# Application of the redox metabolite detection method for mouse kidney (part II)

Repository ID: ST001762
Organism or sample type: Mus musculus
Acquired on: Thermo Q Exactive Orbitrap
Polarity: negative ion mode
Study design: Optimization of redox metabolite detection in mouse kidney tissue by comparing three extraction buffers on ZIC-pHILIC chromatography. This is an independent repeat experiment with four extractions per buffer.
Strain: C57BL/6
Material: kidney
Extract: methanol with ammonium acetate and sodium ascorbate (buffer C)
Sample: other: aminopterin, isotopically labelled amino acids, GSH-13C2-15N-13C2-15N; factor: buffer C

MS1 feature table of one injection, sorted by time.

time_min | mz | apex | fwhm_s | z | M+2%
2.46 | 241.145 | 1.8e5 | 9 | - | -
2.46 | 315.023 | 1.8e5 | 4 | - | -
2.46 | 322.779 | 1.8e5 | 3 | - | -
2.46 | 537.665 | 1.7e5 | 7 | 2 | -
2.46 | 102.056 | 1.7e5 | 26 | - | -
2.46 | 382.551 | 1.7e5 | 7 | 2 | -
2.46 | 234.697 | 1.6e5 | 4 | - | -
2.46 | 381.542 | 1.6e5 | 7 | - | -
2.46 | 381.047 | 1.6e5 | 3 | - | -
2.46 | 281.139 | 1.4e5 | 4 | - | -
2.46 | 372.547 | 1.4e5 | 4 | - | -
2.46 | 271.076 | 1.4e5 | 4 | - | -
2.46 | 246.080 | 1.4e5 | 3 | - | -
2.46 | 74.025 | 1.4e5 | 10 | - | -
2.46 | 436.079 | 1.3e5 | 4 | - | -
2.46 | 90.986 | 1.2e5 | 12 | - | -
2.46 | 120.012 | 1.1e5 | 7 | - | -
2.46 | 486.641 | 1.1e5 | 6 | - | -
2.46 | 113.061 | 1.1e5 | 21 | - | -
2.46 | 270.171 | 1.1e5 | 5 | - | -
2.46 | 313.435 | 1.0e5 | 4 | - | -
2.46 | 512.657 | 1.0e5 | 4 | - | -
2.46 | 269.139 | 1.0e5 | 7 | - | -
2.46 | 322.107 | 1.0e5 | 4 | - | -
2.46 | 378.242 | 9.8e4 | 9 | - | -
2.46 | 207.139 | 9.7e4 | 19 | - | -
2.46 | 227.129 | 9.5e4 | 8 | - | -
2.46 | 444.088 | 9.5e4 | 4 | - | -
2.46 | 412.610 | 9.0e4 | 4 | - | -
2.46 | 243.160 | 9.0e4 | 5 | - | -
2.46 | 244.985 | 8.3e4 | 8 | - | -
2.47 | 392.102 | 7.2e5 | 6 | 2 | -
2.47 | 501.665 | 3.3e5 | 7 | 2 | -
2.47 | 500.657 | 2.4e5 | 5 | 2 | -
2.47 | 419.617 | 1.8e5 | 6 | 2 | -
2.47 | 347.135 | 1.5e5 | 5 | - | -
2.47 | 499.650 | 1.0e5 | 6 | - | -
2.47 | 397.070 | 9.5e4 | 4 | - | -
2.47 | 330.204 | 8.3e4 | 7 | - | -
2.48 | 283.049 | 6.6e5 | 8 | 1 | 30
2.48 | 184.098 | 4.0e5 | 9 | - | -
2.48 | 129.129 | 3.4e5 | 6 | - | -
2.48 | 233.095 | 2.8e5 | 4 | - | -
2.48 | 201.113 | 2.0e5 | 9 | - | -
2.48 | 285.218 | 1.7e5 | 6 | 1 | -
2.48 | 269.176 | 1.6e5 | 5 | - | -
2.48 | 345.120 | 1.6e5 | 11 | - | -
2.48 | 264.043 | 1.5e5 | 6 | - | -
2.48 | 231.588 | 1.3e5 | 6 | - | -
2.48 | 487.649 | 1.3e5 | 6 | - | -
2.48 | 225.113 | 1.3e5 | 21 | - | -
2.48 | 238.064 | 1.1e5 | 16 | - | -
2.48 | 524.656 | 1.1e5 | 8 | - | -
2.48 | 238.128 | 1.1e5 | 20 | - | -
2.48 | 226.072 | 9.9e4 | 3 | - | -
2.48 | 327.135 | 8.1e4 | 5 | - | -
2.48 | 420.624 | 8.0e4 | 4 | - | -
2.50 | 276.165 | 5.8e5 | 10 | 2 | -
2.50 | 377.589 | 2.3e5 | 6 | 2 | -
2.50 | 295.130 | 1.5e5 | 18 | - | -
2.50 | 553.338 | 1.4e5 | 10 | - | -
2.50 | 390.160 | 8.9e4 | 10 | - | -
2.50 | 314.172 | 8.9e4 | 6 | - | -
2.50 | 554.343 | 8.2e4 | 6 | - | -
2.50 | 243.135 | 7.8e4 | 6 | - | -
2.53 | 185.082 | 1.0e5 | 19 | - | -
2.53 | 828.579 | 7.9e4 | 6 | - | -
2.55 | 277.123 | 2.6e5 | 10 | 1 | -
2.55 | 93.035 | 2.2e5 | 196 | - | -
2.55 | 137.024 | 1.7e5 | 13 | - | -
2.55 | 321.156 | 1.5e5 | 27 | - | -
2.55 | 144.046 | 8.7e4 | 10 | - | -
2.55 | 788.528 | 7.8e4 | 19 | - | -
2.57 | 257.151 | 2.1e5 | 21 | 1 | -
2.57 | 489.195 | 1.1e5 | 18 | 1 | -
2.57 | 426.200 | 1.1e5 | 15 | - | -
2.57 | 394.174 | 1.0e5 | 12 | - | -
2.58 | 224.022 | 3.6e5 | 18 | 1 | -
2.58 | 223.030 | 3.0e5 | 18 | - | -
2.58 | 171.012 | 1.9e5 | 13 | - | -
2.60 | 277.129 | 3.8e5 | 22 | - | -
2.60 | 92.984 | 1.5e5 | 16 | - | -
2.60 | 178.984 | 8.8e4 | 10 | - | -
2.60 | 135.045 | 7.9e4 | 40 | - | -
2.63 | 219.096 | 1.6e5 | 16 | - | -
2.63 | 230.013 | 8.6e4 | 16 | - | -
2.65 | 822.582 | 8.4e4 | 40 | - | -
2.67 | 250.064 | 9.4e4 | 22 | - | -
2.68 | 173.118 | 5.5e5 | 21 | - | -
2.68 | 202.018 | 1.6e5 | 16 | - | -
2.68 | 197.082 | 1.0e5 | 25 | - | -
2.68 | 245.060 | 7.9e4 | 16 | - | -
2.70 | 115.076 | 7.7e5 | 7 | - | -
2.70 | 217.065 | 7.6e5 | 21 | 1 | -
2.70 | 183.078 | 1.4e5 | 21 | - | -
2.70 | 227.140 | 1.3e5 | 39 | - | -
2.70 | 149.001 | 1.3e5 | 12 | - | -
2.75 | 193.070 | 2.2e5 | 18 | - | -
2.75 | 165.056 | 9.8e4 | 19 | - | -
2.77 | 160.044 | 4.0e5 | 18 | - | -
2.77 | 206.013 | 2.1e5 | 15 | - | -
2.77 | 229.029 | 1.8e5 | 21 | - | -
2.80 | 161.072 | 9.8e4 | 22 | - | -
2.82 | 220.065 | 3.4e5 | 18 | - | -
2.85 | 293.151 | 1.0e5 | 31 | - | -
2.85 | 215.140 | 8.2e4 | 19 | - | -
2.87 | 83.014 | 3.4e5 | 12 | - | -
2.87 | 315.079 | 9.0e4 | 18 | 2 | -
2.90 | 186.077 | 1.8e5 | 19 | - | -
2.90 | 231.045 | 1.3e5 | 17 | - | -
2.90 | 249.100 | 1.1e5 | 19 | - | -
2.90 | 430.092 | 1.0e5 | 21 | - | -
2.90 | 98.025 | 1.0e5 | 25 | - | -
2.92 | 431.113 | 1.2e5 | 21 | 1 | -
2.92 | 109.029 | 1.0e5 | 12 | - | -
2.92 | 148.041 | 9.5e4 | 12 | - | -
2.92 | 125.900 | 8.8e4 | 12 | - | -
2.97 | 115.076 | 7.8e5 | 19 | - | -
2.97 | 156.067 | 7.6e5 | 18 | 1 | -
2.97 | 84.009 | 3.0e5 | 127 | - | -
2.97 | 298.101 | 2.9e5 | 19 | - | -
2.97 | 134.061 | 2.7e5 | 16 | - | -
2.97 | 417.120 | 2.3e5 | 21 | - | -
2.97 | 181.995 | 1.1e5 | 13 | - | -
2.97 | 125.024 | 1.0e5 | 15 | - | -
2.97 | 185.057 | 9.8e4 | 21 | - | -
2.97 | 200.174 | 9.5e4 | 132 | - | -
2.97 | 157.051 | 8.2e4 | 18 | - | -
3.00 | 144.030 | 4.6e5 | 18 | - | -
3.00 | 179.046 | 1.3e5 | 16 | - | -
3.00 | 245.093 | 1.2e5 | 19 | - | -
3.00 | 246.044 | 9.5e4 | 15 | - | -
3.00 | 200.033 | 8.4e4 | 15 | - | -
3.02 | 261.055 | 1.5e5 | 15 | 1 | -
3.02 | 239.165 | 1.5e5 | 29 | - | -
3.02 | 244.029 | 1.1e5 | 13 | - | -
3.02 | 185.039 | 9.1e4 | 15 | - | -
3.02 | 182.964 | 7.9e4 | 32 | - | -
3.05 | 201.113 | 4.9e5 | 22 | 1 | -
3.05 | 188.035 | 1.7e5 | 19 | - | -
3.05 | 235.109 | 1.4e5 | 21 | - | -
3.05 | 217.018 | 1.3e5 | 16 | - | -
3.07 | 273.091 | 1.2e5 | 24 | 1 | -
3.07 | 127.040 | 9.5e4 | 32 | - | -
3.10 | 188.093 | 5.5e5 | 25 | 1 | -
3.10 | 304.050 | 2.5e5 | 16 | - | -
3.10 | 143.071 | 1.5e5 | 107 | - | -
3.10 | 141.019 | 1.4e5 | 15 | - | -
3.10 | 149.028 | 1.1e5 | 15 | - | -
3.10 | 287.041 | 1.1e5 | 13 | - | -
3.10 | 265.119 | 9.5e4 | 22 | - | -
3.11 | 243.135 | 2.6e5 | 18 | - | -
3.12 | 115.076 | 6.6e5 | 24 | - | -
3.12 | 286.039 | 2.0e5 | 17 | - | -
3.12 | 161.046 | 2.0e5 | 18 | - | -
3.12 | 234.081 | 1.2e5 | 10 | - | -
3.12 | 203.129 | 9.2e4 | 28 | - | -
3.14 | 189.113 | 2.5e5 | 36 | - | -
3.14 | 241.083 | 2.1e5 | 14 | 1 | 27
3.14 | 203.997 | 1.1e5 | 12 | - | -
3.14 | 122.038 | 8.4e4 | 12 | - | -
3.14 | 170.065 | 8.2e4 | 13 | - | -
3.17 | 279.135 | 1.0e5 | 25 | - | -
3.17 | 169.098 | 9.3e4 | 138 | - | -
3.19 | 304.079 | 3.2e5 | 14 | 1 | -
3.19 | 127.015 | 3.0e5 | 15 | - | -
3.19 | 138.020 | 1.1e5 | 165 | - | -
3.19 | 133.087 | 1.1e5 | 118 | - | -
3.19 | 284.163 | 9.1e4 | 7 | - | -
3.19 | 445.140 | 8.1e4 | 12 | - | -
3.22 | 208.103 | 1.2e5 | 21 | - | -
3.22 | 207.139 | 8.4e4 | 86 | - | -
3.24 | 201.124 | 3.2e5 | 21 | - | -
3.24 | 118.059 | 1.7e5 | 15 | - | -
3.24 | 188.072 | 1.7e5 | 16 | - | -
3.24 | 157.062 | 1.5e5 | 15 | - | -
3.24 | 225.032 | 1.1e5 | 10 | - | -
3.24 | 308.099 | 1.0e5 | 15 | - | -
3.24 | 227.165 | 8.2e4 | 19 | - | -
3.26 | 327.072 | 2.8e5 | 16 | - | -
3.27 | 260.150 | 5.6e5 | 16 | - | -
3.27 | 128.035 | 3.9e5 | 24 | - | -
3.27 | 131.035 | 3.0e5 | 21 | - | -
3.27 | 126.056 | 9.9e4 | 37 | - | -
3.27 | 377.067 | 8.6e4 | 11 | - | -
3.27 | 221.093 | 8.2e4 | 6 | - | -
3.29 | 188.002 | 5.8e5 | 13 | - | -
3.29 | 174.077 | 3.2e5 | 16 | - | -
3.29 | 204.981 | 1.6e5 | 15 | - | -
3.29 | 174.023 | 1.3e5 | 21 | - | -
3.32 | 186.077 | 2.3e5 | 22 | - | -
3.32 | 160.949 | 1.7e5 | 148 | - | -
3.32 | 202.051 | 1.4e5 | 12 | - | -
3.34 | 87.045 | 7.3e5 | 9 | - | -
3.34 | 213.012 | 4.0e5 | 19 | - | -
3.34 | 74.025 | 1.3e5 | 24 | - | -
3.34 | 210.008 | 1.1e5 | 12 | - | -
3.34 | 124.991 | 1.1e5 | 15 | - | -
3.37 | 231.077 | 7.0e5 | 17 | - | -
3.37 | 261.088 | 1.9e5 | 18 | - | -
3.39 | 151.051 | 5.7e5 | 15 | - | -
3.39 | 321.156 | 1.8e5 | 27 | - | -
3.39 | 88.988 | 1.0e5 | 31 | - | -
3.39 | 213.514 | 1.0e5 | 18 | - | -
3.43 | 426.106 | 8.7e4 | 22 | - | -
3.44 | 138.056 | 2.0e5 | 19 | - | -
3.44 | 417.097 | 1.0e5 | 29 | 1 | -
3.44 | 522.219 | 8.2e4 | 18 | - | -
3.46 | 425.103 | 4.2e5 | 22 | - | -
3.46 | 205.035 | 2.4e5 | 36 | - | -
3.46 | 251.104 | 1.4e5 | 34 | - | -
3.46 | 232.081 | 1.2e5 | 15 | - | -
3.48 | 382.551 | 8.6e4 | 28 | - | -
3.49 | 173.009 | 6.3e5 | 46 | - | -
3.49 | 113.036 | 5.1e5 | 15 | - | -
3.49 | 145.014 | 4.5e5 | 65 | - | -
3.49 | 168.030 | 3.8e5 | 18 | - | -
3.49 | 135.030 | 3.2e5 | 16 | - | -
3.49 | 137.036 | 3.2e5 | 19 | - | -
3.49 | 180.034 | 1.1e5 | 21 | - | -
3.49 | 229.035 | 1.1e5 | 14 | - | -
3.49 | 244.906 | 9.6e4 | 27 | - | -
3.51 | 231.135 | 2.2e5 | 31 | 1 | -
3.51 | 193.035 | 2.2e5 | 24 | - | -
3.51 | 240.034 | 1.8e5 | 13 | 1 | -
3.51 | 193.062 | 1.6e5 | 19 | - | -
3.51 | 284.125 | 1.1e5 | 27 | - | -
3.54 | 117.019 | 7.6e5 | 18 | - | -
3.54 | 161.009 | 5.8e5 | 15 | - | -
3.54 | 114.056 | 1.1e5 | 18 | - | -
3.56 | 142.051 | 5.2e5 | 19 | - | -
3.56 | 96.977 | 3.3e5 | 36 | - | -
3.56 | 194.046 | 2.8e5 | 16 | - | -
3.56 | 161.082 | 2.8e5 | 19 | - | -
3.56 | 239.017 | 1.2e5 | 12 | - | -
3.56 | 233.012 | 1.1e5 | 29 | - | -
3.59 | 192.034 | 7.1e5 | 19 | - | -
3.59 | 147.066 | 1.8e5 | 22 | - | -
3.59 | 145.025 | 1.6e5 | 18 | - | -
3.61 | 335.135 | 6.8e5 | 31 | 1 | -
3.61 | 129.031 | 3.4e5 | 13 | - | -
3.61 | 225.150 | 2.5e5 | 28 | 1 | -
3.61 | 191.083 | 2.2e5 | 21 | - | -
3.61 | 204.913 | 1.7e5 | 65 | - | -
3.61 | 158.119 | 1.6e5 | 18 | - | -
3.61 | 222.044 | 1.6e5 | 14 | - | -
3.61 | 133.014 | 1.3e5 | 31 | - | -
3.61 | 177.023 | 9.3e4 | 19 | - | -
3.61 | 372.215 | 8.3e4 | 25 | - | -
3.61 | 277.050 | 8.2e4 | 16 | - | -
3.64 | 145.051 | 4.7e5 | 18 | - | -
3.64 | 133.992 | 1.2e5 | 15 | - | -
3.66 | 304.097 | 3.3e5 | 22 | - | -
3.66 | 411.124 | 1.2e5 | 25 | 1 | -
3.66 | 128.018 | 9.8e4 | 16 | - | -
3.69 | 220.065 | 4.7e5 | 22 | - | -
3.69 | 185.009 | 1.5e5 | 18 | - | -
3.69 | 307.041 | 1.4e5 | 17 | - | -
3.69 | 294.098 | 1.3e5 | 15 | - | -
3.69 | 158.028 | 9.4e4 | 18 | - | -
3.69 | 167.046 | 8.3e4 | 25 | - | -
3.71 | 263.107 | 5.0e5 | 27 | - | -
3.71 | 229.119 | 2.9e5 | 22 | 1 | -
3.71 | 172.062 | 2.8e5 | 21 | - | -
3.71 | 290.063 | 1.8e5 | 14 | 1 | -
3.71 | 238.021 | 1.3e5 | 27 | - | -
3.71 | 228.932 | 1.0e5 | 18 | - | -
3.71 | 267.146 | 8.1e4 | 23 | - | -
3.74 | 255.089 | 7.2e5 | 21 | 1 | -
3.74 | 144.975 | 2.1e5 | 167 | - | -
3.76 | 279.996 | 1.6e5 | 18 | - | -
3.76 | 252.088 | 1.0e5 | 20 | - | -
3.76 | 173.082 | 8.5e4 | 22 | - | -
3.76 | 219.081 | 8.5e4 | 21 | - | -
3.79 | 295.130 | 1.9e5 | 29 | - | -
3.81 | 127.004 | 1.4e5 | 19 | - | -
3.81 | 342.567 | 1.0e5 | 15 | 2 | -
3.81 | 278.115 | 9.1e4 | 21 | - | -
3.84 | 245.030 | 3.8e5 | 18 | 1 | -
3.84 | 204.067 | 3.7e5 | 19 | 1 | -
3.84 | 140.978 | 1.3e5 | 98 | - | -
3.84 | 334.060 | 1.0e5 | 16 | - | -
3.84 | 127.076 | 7.9e4 | 10 | - | -
3.86 | 111.009 | 7.6e5 | 28 | 1 | -
3.86 | 162.023 | 7.0e5 | 22 | - | -
3.86 | 236.005 | 6.2e5 | 88 | - | -
3.86 | 101.024 | 5.0e5 | 22 | - | -
3.86 | 188.939 | 1.4e5 | 50 | - | -
3.86 | 197.155 | 1.1e5 | 30 | - | -
3.86 | 230.140 | 1.0e5 | 16 | - | -
3.86 | 443.167 | 1.0e5 | 25 | - | -
3.86 | 125.900 | 9.4e4 | 9 | - | -
3.86 | 292.140 | 8.8e4 | 12 | - | -
3.86 | 186.150 | 8.0e4 | 19 | - | -
3.89 | 99.009 | 5.3e5 | 24 | - | -
3.89 | 259.130 | 3.3e5 | 20 | - | -
3.89 | 728.155 | 1.5e5 | 36 | - | -
3.89 | 158.046 | 1.5e5 | 19 | - | -
3.89 | 222.077 | 9.2e4 | 19 | - | -
3.89 | 274.093 | 9.0e4 | 21 | - | -
3.89 | 333.008 | 7.8e4 | 6 | - | -
3.91 | 363.573 | 3.8e5 | 32 | 2 | -
3.91 | 115.040 | 3.5e5 | 48 | - | -
3.91 | 222.025 | 1.0e5 | 12 | - | -
3.91 | 179.035 | 9.8e4 | 18 | - | -
3.91 | 198.954 | 9.4e4 | 98 | - | -
3.93 | 272.125 | 8.7e4 | 18 | - | -
3.94 | 271.155 | 1.6e5 | 24 | - | -
3.94 | 72.970 | 1.3e5 | 176 | - | -
3.94 | 186.041 | 1.1e5 | 13 | - | -
3.94 | 187.098 | 1.0e5 | 76 | - | -
3.94 | 258.921 | 8.5e4 | 39 | - | -
3.96 | 208.986 | 1.0e5 | 27 | - | -
3.98 | 76.970 | 7.2e5 | 195 | - | -
3.98 | 217.119 | 4.5e5 | 33 | - | -
3.98 | 96.977 | 3.5e5 | 19 | - | -
3.98 | 113.024 | 1.7e5 | 22 | - | -
3.98 | 112.017 | 1.5e5 | 10 | - | -
3.98 | 283.024 | 8.9e4 | 12 | - | -
3.98 | 202.018 | 8.5e4 | 28 | - | -
4.01 | 148.907 | 2.0e5 | 12 | - | -
4.01 | 125.900 | 9.2e4 | 12 | - | -
4.01 | 169.087 | 8.0e4 | 19 | - | -
4.03 | 363.000 | 8.6e4 | 24 | - | -
4.03 | 187.109 | 6.7e5 | 31 | - | -
4.03 | 146.908 | 4.2e5 | 19 | - | -
4.03 | 301.093 | 4.1e5 | 20 | - | -
4.03 | 151.013 | 2.1e5 | 18 | - | -
4.03 | 274.011 | 1.3e5 | 14 | - | -
4.03 | 175.098 | 8.6e4 | 18 | - | -
4.03 | 190.031 | 8.6e4 | 22 | - | -
4.03 | 213.012 | 7.7e4 | 15 | - | -
4.06 | 75.009 | 5.5e5 | 16 | - | -
4.06 | 211.016 | 4.9e5 | 24 | - | -
4.06 | 363.051 | 3.7e5 | 25 | - | -
4.06 | 189.096 | 1.5e5 | 28 | - | -
4.06 | 189.025 | 1.3e5 | 9 | - | -
4.06 | 96.985 | 1.2e5 | 61 | - | -
4.06 | 401.058 | 1.1e5 | 16 | 1 | -
4.06 | 163.062 | 1.0e5 | 92 | - | -
4.06 | 159.066 | 8.8e4 | 39 | - | -
4.08 | 379.076 | 4.2e5 | 15 | - | -
4.08 | 156.050 | 2.4e5 | 27 | - | -
4.08 | 131.071 | 2.3e5 | 27 | - | -
4.08 | 177.040 | 1.8e5 | 25 | - | -
4.08 | 273.016 | 1.8e5 | 19 | 1 | -
4.08 | 325.108 | 1.8e5 | 21 | 1 | -
4.08 | 232.998 | 1.6e5 | 22 | - | -
4.08 | 192.038 | 1.0e5 | 25 | - | -
4.08 | 243.099 | 9.9e4 | 21 | - | -
4.08 | 252.055 | 8.6e4 | 12 | - | -
4.11 | 252.030 | 1.0e5 | 16 | - | -
4.11 | 372.971 | 9.5e4 | 12 | - | -
4.11 | 157.051 | 8.6e4 | 27 | - | -
4.13 | 75.009 | 4.8e5 | 10 | - | -
4.13 | 71.014 | 3.8e5 | 10 | - | -
4.13 | 208.029 | 3.4e5 | 22 | - | -
4.13 | 111.056 | 2.9e5 | 22 | - | -
4.13 | 380.078 | 8.9e4 | 18 | - | -
4.13 | 309.174 | 8.7e4 | 5 | - | -
4.13 | 116.035 | 8.5e4 | 30 | - | -
4.13 | 149.995 | 7.8e4 | 39 | - | -
4.16 | 143.046 | 6.3e5 | 24 | - | -
4.16 | 258.146 | 3.2e5 | 40 | - | -
4.16 | 202.072 | 3.2e5 | 30 | - | -
4.16 | 160.062 | 1.5e5 | 21 | - | -
4.18 | 309.065 | 1.8e5 | 20 | - | -
4.18 | 306.029 | 1.3e5 | 24 | - | -
4.18 | 74.025 | 1.1e5 | 22 | - | -
4.21 | 499.088 | 2.1e5 | 19 | - | -
4.21 | 387.166 | 1.6e5 | 27 | - | -
4.21 | 160.007 | 1.4e5 | 22 | - | -
4.21 | 288.990 | 8.9e4 | 6 | - | -
4.21 | 249.063 | 8.8e4 | 12 | - | -
4.21 | 843.565 | 8.0e4 | 10 | - | -
4.23 | 227.129 | 1.5e5 | 23 | - | -
4.23 | 497.072 | 6.2e5 | 15 | - | -
4.23 | 273.073 | 3.8e5 | 19 | - | -
4.23 | 183.041 | 3.2e5 | 22 | - | -
4.23 | 114.936 | 2.9e5 | 106 | - | -
4.23 | 123.902 | 2.7e5 | 174 | - | -
4.23 | 408.145 | 2.3e5 | 16 | - | -
4.23 | 216.107 | 1.2e5 | 16 | - | -
4.23 | 615.131 | 1.1e5 | 11 | - | -
4.23 | 271.130 | 1.0e5 | 18 | - | -
4.23 | 450.108 | 9.0e4 | 18 | - | -
4.23 | 232.119 | 8.3e4 | 13 | - | -
4.23 | 225.186 | 8.2e4 | 4 | - | -
4.25 | 281.099 | 2.9e5 | 23 | - | -
4.25 | 370.057 | 2.4e5 | 18 | - | -
4.26 | 289.050 | 4.8e5 | 23 | - | -
4.26 | 379.016 | 2.5e5 | 14 | - | -
4.26 | 243.062 | 1.4e5 | 18 | 1 | -
4.26 | 165.056 | 1.3e5 | 25 | - | -
4.26 | 318.095 | 1.2e5 | 15 | - | -
4.26 | 256.102 | 1.1e5 | 21 | - | -
4.26 | 329.043 | 1.1e5 | 21 | 1 | -
4.26 | 169.087 | 9.5e4 | 10 | - | -
4.26 | 213.186 | 9.0e4 | 30 | - | -
4.26 | 870.591 | 8.6e4 | 9 | - | -
